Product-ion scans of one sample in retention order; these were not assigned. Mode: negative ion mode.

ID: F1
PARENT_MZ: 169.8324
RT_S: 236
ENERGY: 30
* 134.864=100
* 132.866=31
* 169.832=24

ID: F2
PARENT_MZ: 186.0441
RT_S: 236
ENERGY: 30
* 186.044=100
* 114.023=30
* 71.012=2
* 99.925=2
* 115.019=1

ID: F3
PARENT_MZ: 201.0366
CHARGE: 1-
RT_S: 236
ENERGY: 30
* 89.023=100
* 201.036=3

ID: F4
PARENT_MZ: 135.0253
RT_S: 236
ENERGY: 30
* 115.019=100
* 57.723=6

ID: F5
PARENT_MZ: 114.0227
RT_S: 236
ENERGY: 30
* 114.023=100
* 55.630=7
* 66.693=7
* 74.610=7
* 50.021=6
* 50.494=6

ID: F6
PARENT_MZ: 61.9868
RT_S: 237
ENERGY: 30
* 61.987=100

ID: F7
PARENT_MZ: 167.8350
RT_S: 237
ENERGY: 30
* 132.866=100
* 167.835=23
* 124.039=9
* 67.017=5

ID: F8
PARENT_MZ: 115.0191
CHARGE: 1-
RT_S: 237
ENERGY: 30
* 115.019=100
* 52.882=2
* 74.826=2

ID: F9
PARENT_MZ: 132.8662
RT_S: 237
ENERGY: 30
* 132.866=100
* 68.486=2
* 66.399=2
* 111.588=2
* 86.911=2
* 53.758=2
* 78.327=2

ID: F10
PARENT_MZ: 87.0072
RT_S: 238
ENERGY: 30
* 87.007=100
* 50.295=13
* 58.112=12
* 70.022=12
* 52.014=12

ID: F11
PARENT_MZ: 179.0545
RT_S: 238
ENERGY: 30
* 108.142=100
* 145.510=95
* 63.349=94
* 60.174=94
* 57.440=82
* 63.909=81

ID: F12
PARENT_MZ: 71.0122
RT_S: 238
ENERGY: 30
* 71.012=100

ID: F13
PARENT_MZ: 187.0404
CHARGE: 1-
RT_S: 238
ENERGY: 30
* 187.040=100
* 115.019=30
* 71.012=2

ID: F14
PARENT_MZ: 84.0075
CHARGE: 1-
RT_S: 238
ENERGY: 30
* 70.004=100
* 84.008=96
* 66.067=94
* 64.977=91
* 60.890=87
* 62.947=79
* 51.037=77
* 54.013=76

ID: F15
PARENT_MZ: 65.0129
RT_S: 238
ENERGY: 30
* 65.013=100
* 50.677=1
* 53.811=1

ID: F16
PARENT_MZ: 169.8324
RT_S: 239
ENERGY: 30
* 134.864=100
* 132.866=37
* 169.833=29

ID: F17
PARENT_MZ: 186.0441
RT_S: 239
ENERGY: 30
* 186.044=100
* 114.023=29
* 71.012=2
* 99.924=1

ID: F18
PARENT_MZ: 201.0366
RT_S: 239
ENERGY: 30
* 89.023=100
* 201.037=3

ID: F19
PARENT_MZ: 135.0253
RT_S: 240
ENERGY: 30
* 115.019=100
* 107.039=5
* 62.983=5

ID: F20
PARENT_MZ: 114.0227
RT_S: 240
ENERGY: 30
* 114.023=100
* 65.997=8
* 76.215=8

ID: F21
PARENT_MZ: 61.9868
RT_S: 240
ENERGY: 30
* 61.987=100

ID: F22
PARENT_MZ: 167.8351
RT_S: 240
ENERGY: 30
* 132.866=100
* 167.835=18
* 124.039=8
* 67.017=5

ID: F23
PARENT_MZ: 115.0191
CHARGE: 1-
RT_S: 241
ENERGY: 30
* 115.019=100
* 85.711=2
* 85.546=2
* 63.444=2
* 51.173=2
* 62.023=2

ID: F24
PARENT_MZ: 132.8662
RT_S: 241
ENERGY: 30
* 132.866=100
* 54.004=2
* 118.086=2

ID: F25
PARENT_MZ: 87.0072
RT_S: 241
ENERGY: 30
* 87.007=100
* 73.230=17
* 66.519=17
* 68.472=16

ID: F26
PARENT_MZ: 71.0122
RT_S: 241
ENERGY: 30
* 71.012=100
* 55.591=20
* 50.013=19
* 57.563=18

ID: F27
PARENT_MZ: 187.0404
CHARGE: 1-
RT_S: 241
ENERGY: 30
* 187.040=100
* 115.019=31
* 71.012=2

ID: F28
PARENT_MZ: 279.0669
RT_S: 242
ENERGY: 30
* 279.067=100
* 172.017=15
* 207.045=7
* 119.048=6
* 115.019=6
* 204.008=2
* 68.928=1

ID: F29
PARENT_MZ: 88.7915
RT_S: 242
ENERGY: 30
* 71.012=100
* 87.007=72

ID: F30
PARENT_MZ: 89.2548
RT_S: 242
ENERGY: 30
* 71.012=100
* 87.007=80
* 58.020=20

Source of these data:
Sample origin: Homo sapiens
Acquired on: Thermo Q Exactive Plus Orbitrap
Study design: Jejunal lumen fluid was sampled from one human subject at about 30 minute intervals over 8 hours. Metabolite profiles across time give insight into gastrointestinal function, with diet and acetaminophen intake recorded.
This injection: method: HILIC, negative mode; time: time point 17; material: jejunum lumen supernatant; factor: Time point 17
Title: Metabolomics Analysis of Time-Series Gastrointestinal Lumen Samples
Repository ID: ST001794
